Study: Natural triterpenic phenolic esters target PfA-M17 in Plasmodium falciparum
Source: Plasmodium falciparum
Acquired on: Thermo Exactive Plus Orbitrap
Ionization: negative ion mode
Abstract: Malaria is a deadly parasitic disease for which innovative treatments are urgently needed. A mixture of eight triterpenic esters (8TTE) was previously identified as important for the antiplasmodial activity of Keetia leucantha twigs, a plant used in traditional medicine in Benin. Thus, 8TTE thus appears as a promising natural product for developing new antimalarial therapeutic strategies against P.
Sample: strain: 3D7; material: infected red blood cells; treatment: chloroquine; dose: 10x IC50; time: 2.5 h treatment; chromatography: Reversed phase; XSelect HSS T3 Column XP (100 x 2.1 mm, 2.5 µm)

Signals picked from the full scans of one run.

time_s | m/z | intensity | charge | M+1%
1201 | 354.264 | 2.6e6 | 1 | 22
1201 | 550.457 | 8.5e5 | - | -
1201 | 652.488 | 5.8e5 | - | -
1201 | 424.269 | 5.2e5 | - | -
1202 | 301.204 | 3.3e6 | 1 | 17
1202 | 403.235 | 1.6e6 | 1 | 18
1202 | 347.233 | 1.1e6 | 1 | 25
1202 | 496.410 | 6.6e5 | - | -
1202 | 584.462 | 6.6e5 | 1 | 40
1202 | 492.379 | 5.0e5 | - | -
1202 | 437.264 | 4.9e5 | - | -
1202 | 250.144 | 4.4e5 | - | -
1203 | 378.263 | 1.4e6 | 1 | 25
1203 | 345.238 | 1.2e6 | - | -
1203 | 447.334 | 8.6e5 | - | -
1203 | 498.288 | 4.8e5 | - | -
1203 | 326.246 | 4.5e5 | - | -
1203 | 553.420 | 4.5e5 | - | -
1203 | 333.230 | 1.2e6 | - | -
1203 | 371.246 | 9.9e5 | 1 | 33
1203 | 407.254 | 7.5e5 | - | -
1203 | 351.204 | 5.3e5 | - | -
1204 | 268.191 | 4.7e6 | 1 | 16
1204 | 335.269 | 2.4e6 | 1 | 21
1204 | 304.167 | 2.0e6 | - | -
1204 | 423.285 | 1.3e6 | 1 | 25
1204 | 315.228 | 1.3e6 | - | -
1204 | 280.210 | 1.1e6 | - | -
1204 | 375.248 | 7.0e5 | - | -
1204 | 306.164 | 6.5e5 | - | -
1204 | 495.342 | 6.1e5 | - | -
1204 | 320.199 | 2.2e6 | 1 | 17
1204 | 449.300 | 1.5e6 | 1 | 32
1204 | 344.198 | 1.4e6 | - | -
1204 | 526.384 | 1.0e6 | 1 | 30
1204 | 389.264 | 9.6e5 | - | -
1204 | 384.274 | 6.4e5 | - | -
1204 | 417.274 | 4.7e5 | - | -
1205 | 264.196 | 3.2e6 | 1 | 17
1205 | 465.368 | 2.0e6 | 1 | 29
1205 | 258.196 | 9.5e5 | - | -
1205 | 493.326 | 7.4e5 | - | -
1205 | 430.279 | 5.7e5 | - | -
1205 | 454.327 | 5.3e5 | - | -
1205 | 351.300 | 4.5e5 | - | -
1205 | 298.237 | 5.5e5 | - | -
1205 | 334.214 | 4.3e5 | - | -
1206 | 358.258 | 3.3e6 | 1 | 20
1206 | 479.383 | 2.2e6 | 1 | 30
1206 | 288.217 | 1.7e6 | 1 | 18
1206 | 453.332 | 1.7e6 | 1 | 26
1206 | 372.285 | 1.6e6 | 1 | 20
1206 | 358.270 | 1.2e6 | - | -
1206 | 326.196 | 8.2e5 | - | -
1206 | 431.289 | 6.5e5 | - | -
1206 | 464.319 | 5.8e5 | - | -
1206 | 439.271 | 5.6e5 | - | -
1206 | 331.215 | 5.1e5 | - | -
1206 | 327.264 | 4.8e5 | - | -
1206 | 433.269 | 4.7e5 | - | -
1206 | 377.292 | 4.4e5 | - | -
1206 | 335.233 | 4.7e6 | 1 | 21
1206 | 365.279 | 3.2e6 | 1 | 24
1206 | 401.256 | 2.7e6 | 1 | 21
1206 | 402.248 | 4.3e5 | - | -
1207 | 401.337 | 4.3e6 | 1 | 25
1207 | 461.300 | 1.2e6 | 1 | 32
1207 | 592.430 | 5.7e5 | - | -
1207 | 287.233 | 4.6e5 | - | -
1207 | 337.225 | 4.3e5 | - | -
1208 | 361.269 | 2.7e6 | 1 | 20
1208 | 301.248 | 6.3e5 | - | -
1209 | 292.191 | 4.4e6 | 1 | 20
1209 | 370.260 | 4.3e6 | 1 | 17
1209 | 334.285 | 3.3e6 | 1 | 22
1209 | 386.290 | 9.3e5 | - | -
1209 | 265.191 | 8.1e5 | - | -
1209 | 261.196 | 6.3e5 | - | -
1209 | 297.206 | 5.5e5 | - | -
1209 | 391.272 | 1.3e6 | - | -
1209 | 373.233 | 1.2e6 | - | -
1209 | 346.237 | 1.1e6 | - | -
1209 | 430.327 | 6.8e5 | - | -
1210 | 262.180 | 2.8e6 | 1 | 17
1210 | 296.222 | 2.2e6 | 1 | 19
1210 | 453.295 | 1.9e6 | 1 | 23
1210 | 313.212 | 1.6e6 | 1 | 19
1210 | 338.269 | 1.6e6 | 1 | 20
1210 | 448.305 | 1.3e6 | 1 | 28
1210 | 389.238 | 9.1e5 | 1 | 35
1210 | 251.175 | 8.6e5 | - | -
1210 | 433.343 | 8.4e5 | - | -
1210 | 511.373 | 7.3e5 | - | -
1210 | 312.181 | 6.6e5 | - | -
1210 | 454.352 | 6.0e5 | - | -
1210 | 567.435 | 5.8e5 | - | -
1210 | 447.285 | 5.1e5 | - | -
1210 | 307.201 | 5.1e5 | - | -
1210 | 429.251 | 4.3e5 | - | -
1210 | 371.290 | 3.9e6 | 1 | 23
1210 | 509.357 | 2.2e6 | 1 | 27
1210 | 554.524 | 1.9e6 | 1 | 40
1210 | 378.263 | 1.7e6 | 1 | 21
1210 | 328.248 | 1.5e6 | 1 | 21
1210 | 361.248 | 1.3e6 | - | -
1210 | 465.295 | 1.3e6 | 1 | 30
1210 | 484.374 | 1.2e6 | 1 | 26
1210 | 654.540 | 1.0e6 | 1 | 36
1210 | 429.368 | 7.7e5 | - | -
1210 | 391.259 | 7.7e5 | - | -
1210 | 350.280 | 7.4e5 | - | -
1210 | 455.420 | 7.0e5 | - | -
1210 | 460.330 | 6.8e5 | - | -
1210 | 380.327 | 6.5e5 | - | -
1210 | 311.269 | 6.4e5 | - | -
1210 | 320.306 | 6.1e5 | - | -
1210 | 339.300 | 6.0e5 | - | -
1210 | 424.353 | 5.3e5 | - | -
1210 | 424.305 | 5.3e5 | - | -
1210 | 347.246 | 5.2e5 | - | -
1210 | 400.232 | 5.1e5 | - | -
1210 | 268.227 | 5.1e5 | - | -
1210 | 329.279 | 4.9e5 | - | -
1210 | 445.352 | 4.9e5 | - | -
1211 | 434.289 | 1.1e6 | - | -
1211 | 464.300 | 4.7e5 | - | -
1212 | 405.274 | 1.7e6 | 1 | 26
1212 | 482.358 | 6.5e5 | - | -
1212 | 503.393 | 4.3e5 | - | -
1212 | 398.289 | 9.0e5 | - | -
1212 | 330.263 | 7.5e5 | - | -
1212 | 344.234 | 6.1e5 | - | -
1212 | 491.287 | 5.3e5 | - | -
1212 | 457.326 | 5.0e5 | - | -
1212 | 596.425 | 4.9e5 | - | -
1212 | 475.316 | 4.6e5 | - | -
1213 | 429.295 | 3.5e6 | 1 | 24
1213 | 465.368 | 3.3e6 | 1 | 29
1213 | 405.251 | 2.2e6 | 1 | 21
1213 | 380.243 | 1.5e6 | 1 | 22
1213 | 277.227 | 8.3e5 | - | -
1213 | 326.220 | 7.8e5 | - | -
1213 | 412.288 | 2.1e6 | - | -
1213 | 412.269 | 2.0e6 | 1 | 25
1214 | 398.253 | 4.4e6 | - | -
1214 | 408.274 | 2.9e6 | 1 | 25
1214 | 435.284 | 2.7e6 | 1 | 26
1214 | 337.285 | 1.2e6 | 1 | 24
1214 | 390.264 | 1.2e6 | - | -
1214 | 493.363 | 8.9e5 | - | -
1214 | 515.331 | 7.2e5 | - | -
1214 | 497.321 | 7.1e5 | - | -
1214 | 447.321 | 6.6e5 | - | -
1214 | 497.394 | 4.5e5 | - | -
1214 | 281.194 | 4.5e5 | - | -
1214 | 408.310 | 4.3e5 | - | -
1214 | 302.188 | 3.6e6 | 1 | 18
1214 | 533.430 | 3.6e6 | 1 | 35
1214 | 345.230 | 3.2e6 | 1 | 14
1214 | 401.300 | 2.5e6 | 1 | 23
1214 | 473.277 | 2.2e6 | 1 | 24
1214 | 313.248 | 1.7e6 | 1 | 16
1214 | 416.263 | 1.5e6 | - | -
1214 | 373.261 | 1.5e6 | 1 | 20
1214 | 400.324 | 1.3e6 | - | -
1214 | 455.311 | 1.2e6 | - | -
1214 | 310.238 | 1.1e6 | - | -
1214 | 252.159 | 1.1e6 | - | -
1214 | 386.301 | 1.1e6 | - | -
1214 | 469.435 | 6.0e5 | - | -
1214 | 255.207 | 5.8e5 | - | -
1214 | 349.225 | 5.1e5 | - | -
1214 | 459.367 | 4.7e5 | - | -
1214 | 362.252 | 4.4e5 | - | -
1215 | 387.285 | 2.0e6 | 1 | 21
1215 | 437.300 | 1.7e6 | 1 | 28
1215 | 469.326 | 1.5e6 | 1 | 26
1215 | 553.420 | 1.1e6 | 1 | 34
1215 | 580.467 | 9.0e5 | - | -
1215 | 622.477 | 6.7e5 | - | -
1215 | 444.306 | 6.1e5 | - | -
1215 | 407.279 | 5.1e5 | - | -
1215 | 336.212 | 4.3e5 | - | -
1215 | 537.425 | 4.8e6 | 1 | 37
1215 | 371.253 | 2.7e6 | - | -
1215 | 640.488 | 9.1e5 | 1 | 29
1215 | 708.514 | 4.8e5 | - | -
1216 | 463.316 | 3.8e6 | 1 | 25
1216 | 570.446 | 2.3e6 | 1 | 34
1216 | 439.271 | 1.1e6 | 1 | 29
1216 | 347.232 | 1.1e6 | - | -
1216 | 474.389 | 8.3e5 | - | -
1216 | 582.446 | 7.0e5 | - | -
1216 | 272.222 | 6.4e5 | - | -
1216 | 347.209 | 6.2e5 | - | -
1216 | 375.234 | 6.2e5 | - | -
1216 | 360.252 | 5.8e5 | - | -
1216 | 356.279 | 4.8e5 | - | -
1217 | 350.232 | 2.9e6 | 1 | 21
1217 | 334.237 | 2.1e6 | 1 | 23
1217 | 624.493 | 1.9e6 | 1 | 38
1217 | 422.289 | 1.4e6 | 1 | 26
1217 | 376.230 | 1.2e6 | - | -
1217 | 450.345 | 9.1e5 | - | -
1217 | 401.264 | 7.5e5 | - | -
1217 | 449.337 | 4.6e5 | - | -
1217 | 375.263 | 2.2e6 | 1 | 27
1217 | 326.244 | 7.3e5 | - | -
1217 | 407.267 | 5.6e5 | - | -
1217 | 410.290 | 5.0e5 | - | -
1218 | 329.243 | 1.2e6 | 1 | 19
1218 | 410.301 | 7.1e5 | - | -
1218 | 383.326 | 4.4e5 | - | -
1218 | 619.433 | 2.7e6 | 1 | 35
1218 | 334.237 | 2.1e6 | 1 | 23
1219 | 433.245 | 1.4e6 | 1 | 21
1219 | 346.201 | 1.3e6 | 1 | 20
1219 | 399.257 | 1.1e6 | - | -
1219 | 526.457 | 8.0e5 | 1 | 34
1219 | 443.383 | 6.2e5 | - | -
1219 | 370.270 | 4.5e5 | - | -
1219 | 266.147 | 4.4e5 | - | -
1219 | 421.269 | 1.1e6 | 1 | 26
1219 | 416.300 | 4.6e5 | - | -
1220 | 484.410 | 1.6e6 | - | -
1220 | 415.352 | 6.8e5 | - | -
1221 | 333.230 | 4.4e6 | - | -
1221 | 335.227 | 1.4e6 | 1 | 21
1221 | 466.363 | 1.2e6 | 1 | 29
1221 | 332.222 | 4.8e6 | 1 | 17
1221 | 368.198 | 7.7e5 | - | -
1221 | 414.332 | 7.0e5 | - | -
1222 | 302.232 | 3.5e6 | 1 | 17
1222 | 340.212 | 2.3e6 | 1 | 19
1222 | 461.300 | 1.6e6 | 1 | 25
1222 | 320.222 | 1.6e6 | 1 | 20
1222 | 250.180 | 1.2e6 | - | -
1222 | 568.540 | 1.1e6 | 1 | 37
1222 | 267.207 | 1.0e6 | - | -
1222 | 479.311 | 8.6e5 | - | -
1222 | 485.413 | 5.1e5 | - | -
1222 | 525.425 | 4.9e5 | - | -
1222 | 420.274 | 4.3e5 | - | -
1222 | 349.248 | 2.3e6 | 1 | 20
1222 | 375.240 | 1.7e6 | 1 | 21
1222 | 465.295 | 1.6e6 | 1 | 28
1222 | 279.243 | 9.5e5 | - | -
1222 | 297.152 | 7.9e5 | - | -
1222 | 331.259 | 4.9e5 | - | -
1222 | 381.311 | 4.6e5 | - | -
1223 | 437.336 | 1.9e6 | 1 | 27
1223 | 308.222 | 1.4e6 | 1 | 20
1223 | 638.509 | 4.5e5 | - | -
1223 | 263.164 | 1.1e6 | - | -
1223 | 694.535 | 8.4e5 | 1 | 41
1223 | 364.259 | 7.0e5 | - | -
1223 | 680.519 | 6.8e5 | 1 | 38
1223 | 710.530 | 5.9e5 | 1 | 40
1223 | 265.180 | 4.8e5 | - | -
1224 | 298.237 | 1.2e6 | - | -
1224 | 640.488 | 5.1e5 | - | -
1224 | 402.265 | 4.4e5 | - | -
1224 | 341.279 | 2.0e6 | 1 | 19
1224 | 446.272 | 8.1e5 | - | -
1224 | 451.352 | 7.7e5 | - | -
1224 | 269.211 | 7.0e5 | - | -
1224 | 400.269 | 5.9e5 | - | -
1225 | 401.300 | 4.1e6 | 1 | 23
1225 | 424.342 | 9.5e5 | 1 | 28
1226 | 377.256 | 6.7e5 | - | -
1226 | 321.217 | 5.1e5 | - | -
1227 | 343.295 | 4.6e6 | 1 | 20
1227 | 368.243 | 3.2e6 | 1 | 24
1227 | 419.290 | 1.6e6 | - | -
1227 | 404.219 | 5.5e5 | - | -
1227 | 397.305 | 3.4e6 | 1 | 24
1227 | 254.248 | 8.3e5 | - | -
1227 | 436.269 | 4.8e5 | - | -
1228 | 407.290 | 2.4e6 | 1 | 24
1228 | 373.261 | 1.4e6 | 1 | 20
1228 | 393.347 | 1.2e6 | 1 | 27
1228 | 537.389 | 6.0e5 | 1 | 31
1228 | 443.266 | 4.5e5 | - | -
1228 | 425.337 | 3.6e6 | 1 | 24
1228 | 467.311 | 1.0e6 | 1 | 28
1228 | 427.235 | 6.8e5 | - | -
1228 | 428.263 | 5.7e5 | - | -
1229 | 365.279 | 3.8e6 | 1 | 22
1229 | 302.232 | 2.2e6 | 1 | 18
1229 | 414.296 | 2.1e6 | 1 | 19
1229 | 401.256 | 1.3e6 | 1 | 20
1229 | 481.399 | 1.3e6 | 1 | 29
1229 | 371.326 | 9.6e5 | 1 | 23
1229 | 320.199 | 7.5e5 | - | -
1229 | 471.342 | 5.4e5 | - | -
1230 | 355.295 | 1.7e6 | 1 | 22
1230 | 447.306 | 6.5e5 | - | -
1230 | 447.321 | 4.6e5 | - | -
1230 | 265.227 | 4.5e5 | - | -
1231 | 405.251 | 1.5e6 | 1 | 19
1231 | 403.272 | 8.8e5 | - | -
1231 | 535.373 | 6.5e5 | - | -
1231 | 305.175 | 6.1e5 | - | -
1231 | 439.272 | 4.7e5 | - | -
1231 | 346.237 | 5.4e5 | - | -
1231 | 479.383 | 4.8e5 | - | -
1232 | 455.420 | 1.6e6 | 1 | 34
1232 | 387.285 | 1.6e6 | 1 | 18
1232 | 300.217 | 1.6e6 | 1 | 17
1232 | 327.264 | 5.4e5 | - | -
1232 | 363.241 | 4.7e5 | - | -
1232 | 438.357 | 2.9e6 | 1 | 29
1232 | 322.237 | 1.1e6 | - | -
1233 | 366.263 | 8.0e5 | 1 | 22
1233 | 477.332 | 7.8e5 | 1 | 27
1233 | 457.399 | 4.9e5 | - | -
1233 | 346.258 | 3.7e6 | 1 | 20
1233 | 416.264 | 1.4e6 | 1 | 22
1233 | 407.267 | 5.8e5 | - | -
1233 | 473.277 | 5.4e5 | - | -
1233 | 333.238 | 5.0e5 | - | -
1234 | 454.327 | 9.0e5 | 1 | 24
1234 | 491.347 | 5.6e5 | 1 | 33
1234 | 402.284 | 4.3e5 | - | -
1235 | 256.191 | 1.1e6 | - | -
1235 | 271.227 | 6.1e5 | - | -
1235 | 461.321 | 5.1e5 | - | -
1235 | 429.287 | 5.0e5 | - | -
1235 | 309.173 | 1.3e6 | - | -
1235 | 392.243 | 8.4e5 | 1 | 21
1235 | 316.248 | 4.4e5 | - | -
1236 | 453.332 | 2.2e6 | 1 | 27
1236 | 676.160 | 9.3e5 | - | -
1236 | 430.279 | 4.0e6 | 1 | 24
1236 | 523.373 | 4.0e6 | 1 | 31
1236 | 414.332 | 3.3e6 | 1 | 23
1236 | 370.258 | 2.6e6 | 1 | 22
1236 | 383.290 | 2.5e6 | 1 | 21
1236 | 421.305 | 2.0e6 | 1 | 27
1236 | 390.288 | 1.7e6 | - | -
1236 | 354.311 | 1.6e6 | 1 | 21
1236 | 262.180 | 1.4e6 | 1 | 17
1236 | 403.235 | 1.2e6 | 1 | 21
1236 | 307.238 | 1.1e6 | 1 | 23
1236 | 476.384 | 1.1e6 | 1 | 34
1236 | 415.352 | 7.6e5 | 1 | 26
1236 | 440.311 | 7.2e5 | - | -
1236 | 331.238 | 6.6e5 | - | -
1236 | 511.373 | 6.3e5 | - | -
1236 | 498.426 | 4.9e5 | - | -
1236 | 392.285 | 4.7e5 | - | -
1237 | 483.342 | 4.8e6 | 1 | 27
1237 | 385.342 | 3.4e6 | 1 | 24
1237 | 389.256 | 3.2e6 | 1 | 21
1237 | 269.222 | 2.8e6 | 1 | 18
1237 | 449.300 | 2.0e6 | 1 | 24
1237 | 252.159 | 1.5e6 | 1 | 14
1237 | 459.298 | 1.1e6 | - | -
1237 | 447.358 | 7.1e5 | - | -
1237 | 443.311 | 6.7e5 | - | -
1237 | 333.254 | 5.3e5 | - | -
1237 | 321.253 | 8.3e5 | - | -
1238 | 348.253 | 2.4e6 | 1 | 24
1238 | 279.162 | 4.8e5 | - | -
1239 | 284.222 | 4.8e6 | 1 | 19
1239 | 352.248 | 2.0e6 | 1 | 21
1239 | 447.334 | 1.1e6 | 1 | 27
1239 | 411.358 | 3.5e6 | 1 | 25
1239 | 325.285 | 3.5e6 | 1 | 20
1239 | 361.261 | 3.2e6 | 1 | 21
1239 | 388.225 | 1.3e6 | 1 | 20
1239 | 440.300 | 7.0e5 | - | -
1240 | 386.290 | 4.0e6 | 1 | 22
1240 | 439.316 | 3.1e6 | - | -
1240 | 445.306 | 1.2e6 | 1 | 21
1240 | 358.278 | 5.6e5 | - | -
1240 | 306.243 | 4.7e5 | - | -
1241 | 264.196 | 1.7e6 | 1 | 19
1241 | 311.167 | 1.3e6 | 1 | 20
1241 | 406.235 | 6.2e5 | - | -
1242 | 452.384 | 1.3e6 | 1 | 30
1242 | 379.295 | 8.2e5 | 1 | 20
1242 | 389.289 | 5.7e5 | - | -
1242 | 357.238 | 2.0e6 | 1 | 18
1242 | 390.264 | 1.6e6 | 1 | 20
1243 | 379.259 | 1.0e6 | 1 | 25
1243 | 400.324 | 9.6e5 | - | -
1243 | 439.280 | 8.7e5 | 1 | 25
1243 | 353.199 | 6.5e5 | - | -
1243 | 334.285 | 5.8e5 | - | -
1243 | 439.352 | 4.9e5 | - | -
1245 | 466.363 | 8.5e5 | 1 | 33
1246 | 399.321 | 3.9e6 | - | -
1246 | 433.307 | 3.4e6 | 1 | 23
1246 | 449.301 | 2.5e6 | 1 | 28
1246 | 407.267 | 1.7e6 | - | -
1246 | 258.206 | 1.5e6 | 1 | 16
1246 | 477.314 | 1.2e6 | 1 | 23
1246 | 743.587 | 9.9e5 | 1 | 47
1246 | 432.311 | 8.1e5 | - | -
